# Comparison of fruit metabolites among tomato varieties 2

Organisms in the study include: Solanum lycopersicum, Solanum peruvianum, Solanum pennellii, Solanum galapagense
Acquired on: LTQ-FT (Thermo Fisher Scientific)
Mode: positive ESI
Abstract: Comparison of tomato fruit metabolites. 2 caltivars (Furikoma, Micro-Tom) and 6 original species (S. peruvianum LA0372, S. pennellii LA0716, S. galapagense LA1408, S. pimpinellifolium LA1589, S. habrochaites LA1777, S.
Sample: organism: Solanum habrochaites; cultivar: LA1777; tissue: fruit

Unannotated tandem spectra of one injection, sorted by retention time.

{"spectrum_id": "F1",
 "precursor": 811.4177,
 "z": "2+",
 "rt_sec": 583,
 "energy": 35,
 "m_z": [736.9391, 680.2570, 788.4607, 1165.5714, 666.2471, 680.9927, 722.9783, 793.6848, 1222.4817, 1066.4058, 737.8383, 1164.4763, 1166.5300, 1065.4543, 802.0137, 995.4716, 727.8625, 994.5901],
 "i": [100, 37, 20, 16, 12, 11, 11, 8, 8, 6, 6, 6, 4, 4, 3, 3, 3, 3]}

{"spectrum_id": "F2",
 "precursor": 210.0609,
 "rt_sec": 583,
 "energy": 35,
 "m_z": [192.9366, 174.9699],
 "i": [100, 7]}

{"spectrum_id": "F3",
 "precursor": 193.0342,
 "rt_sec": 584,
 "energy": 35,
 "m_z": [174.9753, 151.9163, 147.0959, 165.0478, 157.1534, 148.9962],
 "i": [100, 17, 11, 5, 4, 3]}

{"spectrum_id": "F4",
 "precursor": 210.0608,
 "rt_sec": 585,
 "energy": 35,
 "m_z": [192.9104, 175.0562],
 "i": [100, 6]}

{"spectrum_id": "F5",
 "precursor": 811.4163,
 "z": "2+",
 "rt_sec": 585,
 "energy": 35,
 "m_z": [736.7685, 680.7088, 737.4366, 788.5427, 679.9747, 1165.4651, 666.2771, 723.1509, 793.6360, 1164.4967, 1066.4131, 1222.4697, 1166.5035, 666.9566, 728.4797, 1221.4375, 722.3983, 1065.4144],
 "i": [100, 45, 24, 23, 23, 17, 13, 13, 9, 8, 8, 8, 7, 5, 4, 4, 4, 4]}

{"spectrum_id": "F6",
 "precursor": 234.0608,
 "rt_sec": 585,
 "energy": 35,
 "m_z": [216.1756, 190.0143, 192.9477, 188.0159, 216.9606, 127.9980, 191.8567, 162.0250, 195.0426, 215.2644, 204.0104, 168.1981, 119.0088, 173.0711, 138.1042, 225.1541, 175.0653, 198.1795],
 "i": [100, 31, 19, 12, 11, 9, 8, 6, 6, 6, 5, 5, 4, 4, 4, 3, 3, 3]}

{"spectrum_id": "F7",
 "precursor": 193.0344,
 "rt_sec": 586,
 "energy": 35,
 "m_z": [174.9823, 152.0685, 146.9868, 165.1575, 161.1407, 157.0218, 121.1169, 137.1542],
 "i": [100, 20, 14, 5, 5, 4, 3, 3]}

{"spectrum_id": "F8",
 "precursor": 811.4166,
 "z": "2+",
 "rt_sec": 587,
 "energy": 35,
 "m_z": [736.7907, 680.2305, 737.5088, 1165.5278, 788.2513, 680.9999, 793.6056, 789.0800, 722.8049, 1164.4851, 666.1765, 1066.4919, 666.8596, 1222.5081, 1166.6572, 728.1469, 1065.4102, 723.5728],
 "i": [100, 41, 33, 21, 16, 15, 12, 11, 11, 9, 9, 7, 7, 6, 5, 5, 4, 4]}

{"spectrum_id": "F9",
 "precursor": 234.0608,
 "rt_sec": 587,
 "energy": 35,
 "m_z": [216.1127, 193.0145, 215.1805, 206.0642, 189.0148, 128.0710, 198.0205, 178.0454, 191.2202, 174.1631, 189.9888, 95.0896, 199.0267, 154.0403, 146.0033, 109.0309, 124.9583, 210.9390],
 "i": [100, 23, 20, 19, 14, 11, 11, 8, 7, 7, 5, 5, 4, 4, 4, 4, 4, 4]}

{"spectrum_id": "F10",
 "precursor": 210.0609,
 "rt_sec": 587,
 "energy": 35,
 "m_z": [192.8956, 174.9939],
 "i": [100, 5]}

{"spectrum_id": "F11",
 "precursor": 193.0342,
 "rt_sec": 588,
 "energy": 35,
 "m_z": [174.9920, 151.9839, 147.0448, 183.8743, 157.0077, 151.0974],
 "i": [100, 21, 18, 4, 3, 2]}

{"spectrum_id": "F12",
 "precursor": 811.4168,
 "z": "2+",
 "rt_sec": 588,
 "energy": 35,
 "m_z": [736.8911, 680.2214, 788.3381, 680.9601, 1165.5457, 722.8209, 666.2239, 793.6965, 1066.3826, 1164.6388, 737.8953, 1065.4656, 789.1207, 995.3798, 1221.8030, 1166.4843, 723.4274, 802.2800],
 "i": [100, 38, 16, 15, 15, 11, 10, 8, 7, 7, 5, 5, 5, 5, 5, 4, 4, 4]}

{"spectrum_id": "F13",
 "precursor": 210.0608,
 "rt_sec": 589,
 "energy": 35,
 "m_z": [192.9746, 175.0138],
 "i": [100, 6]}

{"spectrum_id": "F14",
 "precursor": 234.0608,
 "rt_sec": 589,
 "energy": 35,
 "m_z": [216.2498, 191.9957, 190.0596, 193.0578, 188.1951, 198.1979, 194.9168, 128.0204, 206.0309, 225.1822, 217.1214, 138.1195, 163.1381, 164.9655, 158.1737, 88.0606, 170.1286, 97.9018],
 "i": [100, 55, 42, 28, 25, 18, 17, 15, 12, 10, 8, 7, 7, 6, 5, 4, 4, 3]}

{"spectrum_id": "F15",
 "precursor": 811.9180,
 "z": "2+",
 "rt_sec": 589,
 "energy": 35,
 "m_z": [737.4320, 680.6854, 736.6685, 788.8116, 1166.4854, 723.5693, 1165.5310, 681.4778, 679.9636, 794.1265, 666.8325, 802.6733, 1223.5194, 666.1547, 722.8336, 1222.5591, 1066.4907, 1067.4556],
 "i": [100, 42, 26, 20, 14, 12, 11, 10, 10, 8, 8, 7, 6, 6, 6, 6, 6, 6]}

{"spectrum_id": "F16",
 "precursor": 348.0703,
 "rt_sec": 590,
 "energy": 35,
 "m_z": [136.0407, 119.0465],
 "i": [100, 5]}

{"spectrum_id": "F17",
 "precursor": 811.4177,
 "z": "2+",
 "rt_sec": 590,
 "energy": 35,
 "m_z": [736.9029, 680.1821, 788.5512, 722.9613, 666.4381, 680.8148, 1165.5471, 793.5392, 737.8272, 1066.3633, 1164.6392, 1166.5789, 995.4565, 728.4987, 1221.7494, 794.4153, 1222.5774, 1067.5492],
 "i": [100, 42, 20, 14, 13, 13, 12, 9, 6, 6, 6, 5, 5, 4, 4, 4, 3, 3]}

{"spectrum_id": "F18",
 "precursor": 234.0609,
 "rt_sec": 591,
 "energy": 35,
 "m_z": [216.2064, 190.0838, 217.2107, 193.0236, 205.9285, 192.1077, 174.0464, 160.1694, 171.9978, 154.0251, 136.0244, 215.1659, 198.0257, 138.1611, 204.1512, 109.0397, 149.1781, 189.1880],
 "i": [100, 41, 34, 28, 24, 17, 10, 9, 9, 8, 8, 7, 7, 7, 7, 6, 6, 6]}

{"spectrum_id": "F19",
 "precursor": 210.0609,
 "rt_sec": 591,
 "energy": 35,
 "m_z": [192.9080, 175.0337],
 "i": [100, 6]}

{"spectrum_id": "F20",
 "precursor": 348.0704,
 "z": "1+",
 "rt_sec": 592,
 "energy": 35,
 "m_z": [136.0580, 119.1224],
 "i": [100, 5]}

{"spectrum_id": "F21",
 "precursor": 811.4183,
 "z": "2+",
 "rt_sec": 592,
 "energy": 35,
 "m_z": [736.7754, 680.2065, 737.4966, 788.4554, 1165.4365, 680.9515, 666.4628, 793.7880, 722.9161, 1222.5007, 728.0092, 1066.4358, 1164.4052, 1166.5842, 1221.6096, 995.4962, 1065.4216, 665.7672],
 "i": [100, 46, 34, 24, 21, 15, 14, 12, 12, 9, 7, 7, 7, 6, 5, 4, 4, 4]}

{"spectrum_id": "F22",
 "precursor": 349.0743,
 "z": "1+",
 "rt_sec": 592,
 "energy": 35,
 "m_z": [137.0951, 136.0787, 120.1348, 119.0895],
 "i": [100, 99, 5, 5]}

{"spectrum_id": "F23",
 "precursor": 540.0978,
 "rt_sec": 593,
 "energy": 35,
 "m_z": [522.1170, 472.0489, 489.3936, 507.5438, 391.1596, 506.8431, 269.0596, 277.9773, 491.7443, 377.9171, 523.1801, 442.0129, 404.8540, 512.1994, 255.1537, 347.7092, 495.2346, 301.8243],
 "i": [100, 66, 33, 23, 22, 20, 19, 19, 15, 14, 13, 9, 8, 7, 7, 6, 6, 6]}

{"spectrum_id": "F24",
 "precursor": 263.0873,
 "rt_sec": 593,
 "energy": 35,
 "m_z": [245.0705, 228.0052, 245.9996, 227.2045, 147.1285, 134.1011, 217.0475, 193.0767],
 "i": [100, 57, 38, 22, 6, 4, 4, 3]}

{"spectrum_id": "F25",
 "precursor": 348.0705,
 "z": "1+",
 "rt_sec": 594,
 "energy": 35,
 "m_z": [136.1028, 119.1493],
 "i": [100, 5]}

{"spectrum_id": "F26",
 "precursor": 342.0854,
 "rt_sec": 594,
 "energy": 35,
 "m_z": [274.0654, 150.1555, 324.8590, 133.0695, 324.0771, 306.9170, 246.1330, 332.9513, 320.3647, 277.9978, 180.1157, 309.9400, 260.2259, 244.8410, 306.2932, 297.1643, 288.7280, 296.1987],
 "i": [100, 77, 15, 8, 7, 6, 6, 4, 3, 3, 3, 2, 2, 2, 2, 2, 2, 2]}

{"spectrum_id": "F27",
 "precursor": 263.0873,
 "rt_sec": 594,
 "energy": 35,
 "m_z": [245.0473, 227.9766, 245.9910, 227.2319, 147.1726, 217.0930, 193.1358, 134.1723, 235.0164],
 "i": [100, 56, 42, 22, 7, 5, 3, 3, 2]}

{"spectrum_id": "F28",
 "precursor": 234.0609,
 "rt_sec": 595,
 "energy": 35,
 "m_z": [216.0495, 188.2339, 202.0595, 217.1474, 189.9244, 206.1062, 156.1590, 121.8429, 198.1192, 129.8728, 113.1493, 171.9875, 128.0798],
 "i": [100, 15, 15, 12, 9, 9, 7, 6, 4, 4, 4, 4, 2]}

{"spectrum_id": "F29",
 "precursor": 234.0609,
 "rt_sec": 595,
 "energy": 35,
 "m_z": [216.1610, 187.9915, 156.0809, 206.0874, 211.1585, 137.1547, 215.1270, 122.0357, 216.9809, 189.9682, 212.9893, 149.1723, 176.1053, 113.1376, 109.0188, 198.1893, 150.1236, 116.1033],
 "i": [100, 43, 24, 18, 13, 10, 10, 10, 9, 9, 8, 8, 5, 5, 5, 5, 4, 4]}

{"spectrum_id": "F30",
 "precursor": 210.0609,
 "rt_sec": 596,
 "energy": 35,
 "m_z": [192.9434, 175.0402],
 "i": [100, 6]}
